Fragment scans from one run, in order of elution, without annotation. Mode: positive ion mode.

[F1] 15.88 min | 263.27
intense, >50%	132.1245
moderate, 10-50%	245.1729
faint, <10%	146.1552; 189.0978; 203.0991; 205.2155; 217.1641; 221.2234; 227.2103; 235.0182; 246.2428

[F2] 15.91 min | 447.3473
intense, >50%	141.1121; 289.1760; 290.1425
moderate, 10-50%	85.1047; 99.1201; 142.1420; 307.1996; 308.2280
faint, <10%	149.0168; 287.8552; 318.2629; 413.2577; 430.3321; 431.1933

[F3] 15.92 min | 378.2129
intense, >50%	99.1323; 360.2710; 361.2861
moderate, 10-50%	97.0822; 113.0968; 115.1425; 123.1456; 131.1310; 141.1763; 157.1526; 159.1335; 248.2269; 290.3592; 343.2950

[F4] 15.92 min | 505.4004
intense, >50%	487.3656
moderate, 10-50%	319.2890; 335.0129; 375.2152; 417.3309; 443.2876; 445.3430; 447.2403; 459.3959; 469.3941; 488.2646; 496.6715
faint, <10%	431.2016; 470.3264

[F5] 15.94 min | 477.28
intense, >50%	459.3507; 460.2912
moderate, 10-50%	417.1805
faint, <10%	293.1402; 347.2461; 363.0813; 377.2812; 389.3206; 403.2703; 415.4519; 419.2507; 431.3634; 433.3026; 441.2126

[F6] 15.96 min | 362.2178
intense, >50%	345.2189
moderate, 10-50%	97.0341; 99.0340; 113.0466; 327.1810; 344.2235
faint, <10%	101.1293; 123.1597; 141.1196; 157.0982; 181.1849; 215.1019; 302.3573; 334.2654

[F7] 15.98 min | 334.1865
intense, >50%	317.2484
moderate, 10-50%	99.0848; 113.1354; 115.1201; 123.0417; 139.1075; 167.0953; 169.0883; 171.0963; 204.2287; 215.1812; 243.0631; 298.1817; 299.1692

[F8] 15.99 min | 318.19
intense, >50%	301.1219
moderate, 10-50%	97.0873; 99.0588; 156.9987; 300.3008
faint, <10%	95.1289; 101.0251; 109.0740; 113.0655; 115.0399; 127.0171; 169.0878; 243.0725; 283.1649

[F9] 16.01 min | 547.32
intense, >50%	529.4417; 530.3580
moderate, 10-50%	417.3051; 459.3013; 487.2663; 489.2068; 511.2420; 512.3888; 528.7125
faint, <10%	305.2165; 471.2367; 485.5382; 503.2458; 538.0578

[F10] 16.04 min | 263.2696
intense, >50%	132.1384
faint, <10%	109.1014; 113.0598; 123.0806; 123.1167; 137.0963; 146.1538; 205.1219; 217.1219; 217.1586; 245.1161; 245.1539; 245.1902; 245.2267

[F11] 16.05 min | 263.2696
intense, >50%	132.1550
moderate, 10-50%	245.1960
faint, <10%	123.1100; 167.1771; 203.1989; 205.1475; 217.2323; 221.1550; 235.2054; 246.1568

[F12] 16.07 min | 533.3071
intense, >50%	515.3081; 524.8167
moderate, 10-50%	403.2946; 445.3136; 459.2494; 473.2807; 475.4102; 497.2309; 498.3466; 516.3867
faint, <10%	457.3921; 487.3658; 489.3491; 522.1494

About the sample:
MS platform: LTQ Velos ETD
Run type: blank
Method: LC-MS/MS lipidomics positive mode
Data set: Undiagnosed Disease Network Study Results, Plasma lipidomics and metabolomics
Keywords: metabolomics, lipidomics, rare disease, undiagnosed diseases, plasma
MassIVE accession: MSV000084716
